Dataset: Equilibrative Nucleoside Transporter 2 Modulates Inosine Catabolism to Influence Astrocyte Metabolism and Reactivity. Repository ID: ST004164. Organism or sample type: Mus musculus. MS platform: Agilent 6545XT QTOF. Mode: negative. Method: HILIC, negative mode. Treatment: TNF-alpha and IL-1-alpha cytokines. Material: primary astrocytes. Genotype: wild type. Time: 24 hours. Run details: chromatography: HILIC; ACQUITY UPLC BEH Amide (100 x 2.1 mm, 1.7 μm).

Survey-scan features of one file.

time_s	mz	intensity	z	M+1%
374	633.1	7.5e2	-	-
374	667.1	4.4e2	-	-
374	304.1	4.2e2	-	-
375	305.1	2.4e3	-	-
375	306.1	9.5e2	-	-
375	649.1	6.8e2	-	-
377	78.0	5.1e2	-	-
377	174.9	3.5e2	-	-
378	197.0	4.2e2	-	-
379	99.9	3.8e2	-	-
380	79.0	5.7e3	-	-
380	145.1	5.3e2	-	-
381	85.0	1.3e3	-	-
381	482.0	7.1e2	-	-
384	417.1	3.8e2	-	-
384	535.1	6.5e2	-	-
387	77.0	1.1e3	-	-
388	174.9	4.2e2	-	-
389	295.0	6.9e2	-	-
389	522.0	1.4e3	-	-
393	99.9	3.8e2	-	-
394	121.0	2.2e3	-	-
394	80.9	3.6e2	-	-
396	79.0	4.0e3	-	-
398	116.9	9.8e2	-	-
402	197.0	7.9e2	-	-
403	85.0	9.0e2	-	-
404	197.0	8.5e2	-	-
407	79.0	2.4e3	-	-
409	197.0	9.0e2	-	-
409	79.0	2.8e3	-	-
415	197.0	9.5e2	-	-
415	155.9	3.9e2	-	-
416	79.0	2.5e3	-	-
418	165.0	7.0e2	-	-
418	234.0	6.4e2	-	-
420	272.9	5.4e2	-	-
424	85.0	6.0e2	-	-
424	417.1	4.0e2	-	-
426	79.0	2.0e3	-	-
430	197.0	8.2e2	-	-
431	194.9	2.4e3	-	-
431	79.0	2.0e3	-	-
431	85.0	6.5e2	-	-
435	85.0	5.8e2	-	-
435	176.9	1.1e3	-	-
436	197.0	1.0e3	-	-
437	195.9	4.5e2	-	-
438	79.0	1.9e3	-	-
443	85.0	5.2e2	-	-
443	175.0	3.8e2	-	-
443	189.0	3.8e2	-	-
448	99.9	4.1e2	-	-
450	85.0	5.2e2	-	-
451	79.0	1.5e3	-	-
451	435.1	9.5e2	-	-
451	156.9	3.7e2	-	-
452	197.0	9.9e2	-	-
452	164.0	5.8e2	-	-
455	85.0	4.0e2	-	-
455	155.9	3.9e2	-	-
459	62.0	5.9e2	-	-
461	197.0	1.1e3	-	-
461	234.0	7.4e2	-	-
461	79.0	1.5e3	-	-
462	85.0	4.3e2	-	-
464	79.0	1.2e3	-	-
464	295.0	4.7e2	-	-
466	85.0	4.1e2	-	-
467	121.0	2.3e3	-	-
467	85.0	5.7e2	-	-
473	79.0	1.3e3	-	-
475	85.0	4.4e2	-	-
478	265.1	3.7e2	-	-
479	197.0	1.0e3	-	-
479	195.9	4.3e2	-	-
480	79.0	1.4e3	-	-
484	79.0	1.3e3	-	-
484	477.7	3.7e2	-	-
486	234.0	7.5e2	-	-
487	197.0	1.0e3	-	-
488	79.0	1.2e3	-	-
492	477.7	3.6e2	-	-
492	272.9	6.3e2	-	-
493	156.9	3.6e2	-	-
496	197.0	1.0e3	-	-
497	79.0	1.2e3	-	-
499	234.0	7.0e2	-	-
499	120.0	3.9e2	-	-
502	79.0	1.0e3	-	-
503	79.0	1.2e3	-	-
504	179.0	4.0e2	-	-
504	303.5	3.6e2	-	-
504	426.1	5.0e2	-	-
505	234.0	6.6e2	-	-
505	483.7	3.8e2	-	-
506	436.1	4.2e2	-	-
507	234.0	5.9e2	-	-
508	477.7	3.8e2	-	-
508	121.0	2.1e3	-	-
509	295.0	4.0e2	-	-
511	79.0	1.2e3	-	-
511	234.0	7.2e2	-	-
513	197.0	1.1e3	-	-
513	79.0	1.0e3	-	-
514	99.9	3.9e2	-	-
516	79.0	1.2e3	-	-
516	234.0	6.9e2	-	-
518	197.0	1.2e3	-	-
518	683.3	5.9e2	-	-
518	173.0	5.6e3	-	-
521	234.0	7.0e2	-	-
523	79.0	1.0e3	-	-
526	85.0	5.3e2	-	-
528	174.0	6.1e2	-	-
529	79.0	1.1e3	-	-
530	197.0	1.2e3	-	-
533	79.0	9.4e2	-	-
535	234.0	5.5e2	-	-
537	79.0	9.7e2	-	-
537	234.0	6.5e2	-	-
538	120.0	3.9e2	-	-
539	478.1	3.7e2	-	-
541	79.0	1.1e3	-	-
546	234.0	5.4e2	-	-
546	79.0	8.9e2	-	-
546	120.0	4.2e2	-	-
549	197.0	1.1e3	-	-
549	234.0	7.6e2	-	-
550	179.0	3.5e2	-	-
553	121.0	1.9e3	-	-
553	120.0	3.8e2	-	-
555	265.1	4.2e2	-	-
556	197.0	1.2e3	-	-
556	79.0	9.8e2	-	-
557	232.9	1.4e3	-	-
557	234.0	7.5e2	-	-
557	83.0	3.7e2	-	-
558	197.0	1.1e3	-	-
558	79.0	9.5e2	-	-
560	120.0	3.6e2	-	-
561	79.0	9.3e2	-	-
562	120.0	4.0e2	-	-
563	175.0	5.2e2	-	-
565	197.0	1.1e3	-	-
566	234.0	6.0e2	-	-
566	255.2	3.7e2	-	-
567	79.0	8.8e2	-	-
569	234.0	6.2e2	-	-
573	120.0	4.9e2	-	-
575	85.0	3.6e2	-	-
575	79.0	1.0e3	-	-
575	234.0	6.5e2	-	-
575	120.0	4.1e2	-	-
580	120.0	4.3e2	-	-
583	79.0	9.5e2	-	-
583	120.0	4.1e2	-	-
583	197.0	1.2e3	-	-
584	234.0	5.6e2	-	-
589	79.0	1.0e3	-	-
589	234.0	6.7e2	-	-
590	120.0	4.1e2	-	-
592	234.0	6.5e2	-	-
595	120.0	5.1e2	-	-
595	79.0	9.3e2	-	-
597	234.0	6.9e2	-	-
597	197.0	1.2e3	-	-
599	79.0	8.2e2	-	-
601	120.0	4.9e2	-	-
601	199.0	4.6e2	-	-
603	234.0	7.7e2	-	-
603	79.0	7.3e2	-	-
604	197.0	1.0e3	-	-
607	234.0	5.4e2	-	-
607	111.0	4.3e2	-	-
609	120.0	5.6e2	-	-
610	78.0	7.9e2	-	-
610	234.0	6.7e2	-	-
611	258.9	6.8e2	-	-
611	301.0	3.9e2	-	-
612	197.0	9.2e2	-	-
612	195.9	4.0e2	-	-
613	489.4	3.6e2	-	-
614	234.0	5.9e2	-	-
614	508.1	3.8e2	-	-
616	120.0	5.0e2	-	-
616	517.1	3.7e2	-	-
617	469.1	3.7e2	-	-
618	197.0	1.2e3	-	-
619	111.0	4.0e2	-	-
619	97.0	3.6e2	-	-
620	79.0	8.8e2	-	-
622	179.0	3.9e2	-	-
627	77.0	9.8e3	-	-
627	234.0	6.7e2	-	-
630	79.0	1.0e3	-	-
630	195.9	3.8e2	-	-
633	197.0	1.1e3	-	-
633	234.0	6.5e2	-	-
633	120.0	5.8e2	-	-
634	155.9	5.1e2	-	-
635	234.0	5.5e2	-	-
636	463.1	4.8e2	-	-
639	197.0	1.1e3	-	-
639	120.0	5.3e2	-	-
639	265.1	3.8e2	-	-
640	234.0	5.9e2	-	-
640	489.4	3.8e2	-	-
641	234.0	6.2e2	-	-
642	120.0	6.1e2	-	-
643	79.0	4.3e2	-	-
643	260.1	3.5e2	-	-
644	234.0	5.9e2	-	-
646	463.0	3.8e2	-	-
647	79.0	7.3e2	-	-
647	120.0	5.9e2	-	-
648	197.0	9.5e2	-	-
648	234.0	8.0e2	-	-
649	136.9	1.4e3	-	-
651	463.0	4.5e2	-	-
653	197.0	1.2e3	-	-
653	234.0	7.6e2	-	-
658	79.0	7.3e2	-	-
658	477.4	3.8e2	-	-
659	120.0	7.4e2	-	-
659	234.0	6.5e2	-	-
661	489.4	3.7e2	-	-
662	154.9	4.7e3	-	-
662	234.0	7.1e2	-	-
662	79.0	7.3e2	-	-
663	197.0	1.1e3	-	-
664	234.0	6.5e2	-	-
665	156.9	3.7e2	-	-
666	463.1	5.3e2	-	-
668	79.0	4.8e2	-	-
668	120.0	5.3e2	-	-
669	197.0	1.1e3	-	-
672	234.0	6.0e2	-	-
672	79.0	6.6e2	-	-
674	463.1	5.5e2	-	-
676	121.0	2.0e3	-	-
676	79.0	7.5e2	-	-
676	477.4	4.1e2	-	-
677	120.0	6.3e2	-	-
677	426.1	6.3e2	-	-
679	463.0	4.6e2	-	-
679	79.0	4.4e2	-	-
680	478.4	4.4e2	-	-
680	120.0	6.9e2	-	-
680	257.0	4.8e2	-	-
681	292.9	5.6e2	-	-
681	281.1	4.5e2	-	-
681	95.0	2.1e3	-	-
681	336.9	1.5e3	-	-
681	79.0	7.7e2	-	-
681	396.9	5.0e2	-	-
682	301.0	4.8e2	-	-
682	347.1	4.5e2	-	-
683	260.1	4.2e2	-	-
683	463.1	6.1e2	-	-
683	251.0	4.5e2	-	-
684	79.0	6.7e2	-	-
684	469.4	3.5e2	-	-
685	426.6	4.0e2	-	-
685	197.0	1.0e3	-	-
685	120.0	7.3e2	-	-
686	436.1	7.9e2	-	-
687	147.0	1.0e3	-	-
688	208.0	6.9e2	-	-
688	79.0	4.4e2	-	-
688	466.9	4.3e2	-	-
688	337.9	3.6e2	-	-
688	435.1	3.6e3	-	-
688	163.1	4.5e2	-	-
688	233.0	4.0e2	-	-
689	234.0	8.9e2	-	-
689	525.6	3.6e2	-	-
689	303.5	5.4e2	-	-
689	404.1	3.7e2	-	-
691	189.0	6.9e2	-	-
691	197.0	9.3e2	-	-
692	344.0	6.5e2	-	-
692	463.0	5.3e2	-	-
692	360.9	4.2e2	-	-
692	434.1	3.8e2	-	-
693	484.4	3.6e2	-	-
694	259.6	1.1e3	-	-
694	147.0	1.1e3	-	-
694	617.1	3.9e2	-	-
695	265.1	4.5e2	-	-
697	483.4	9.1e2	-	-
697	120.0	7.2e2	-	-
698	164.0	2.0e3	1	13
698	417.1	7.7e2	-	-
698	469.1	5.3e2	-	-
698	79.0	4.4e2	-	-
699	469.4	4.6e2	-	-
699	467.1	4.4e2	-	-
700	372.1	3.6e2	-	-
700	120.0	6.7e2	-	-
700	373.1	3.7e2	-	-
701	477.4	5.0e2	-	-
702	489.1	4.0e2	-	-
702	483.1	3.6e2	-	-
702	516.6	5.7e2	-	-
703	120.0	6.6e2	-	-
704	483.7	1.0e3	-	-
704	247.1	4.1e2	-	-
704	252.0	1.2e3	-	-
704	416.1	3.9e2	-	-
705	469.4	3.8e2	-	-
706	478.1	7.3e2	-	-
706	489.7	4.5e2	-	-
707	489.4	5.6e2	-	-
707	120.0	6.2e2	-	-
708	484.1	7.1e2	-	-
708	463.1	7.3e2	-	-
709	468.7	4.7e2	-	-
709	120.0	6.4e2	-	-
709	508.1	6.1e2	-	-
710	467.1	4.0e2	-	-
710	484.4	3.5e2	-	-
710	146.0	1.5e4	-	-
711	434.1	3.6e2	-	-
714	463.1	7.1e2	-	-
714	463.4	4.8e2	-	-
714	260.1	4.0e2	-	-
715	120.0	7.1e2	-	-
716	478.4	5.3e2	-	-
718	463.0	5.5e2	-	-
718	120.0	5.9e2	-	-
718	80.9	3.6e2	-	-
721	463.0	5.2e2	-	-
722	517.1	5.1e2	-	-
722	79.0	3.5e2	-	-
730	463.1	5.8e2	-	-
730	77.0	3.7e2	-	-
730	426.1	3.7e2	-	-
731	83.0	1.0e3	-	-
731	85.0	4.1e2	-	-
732	477.7	9.5e2	-	-
733	100.9	4.3e3	-	-
733	478.4	4.6e2	-	-
735	98.9	1.5e4	-	-
738	79.0	3.6e2	-	-
747	66.0	1.2e3	-	-
750	463.1	4.5e2	-	-
761	508.6	3.7e2	-	-
764	484.1	4.3e2	-	-
768	508.6	3.6e2	-	-
768	190.0	6.3e3	-	-
776	234.0	2.0e3	-	-
786	483.7	3.8e2	-	-
832	73.0	4.9e2	-	-
845	69.0	4.2e2	-	-
899	99.0	5.5e2	-	-
905	69.0	3.6e2	-	-
917	69.0	4.1e2	-	-
924	197.0	3.5e2	-	-
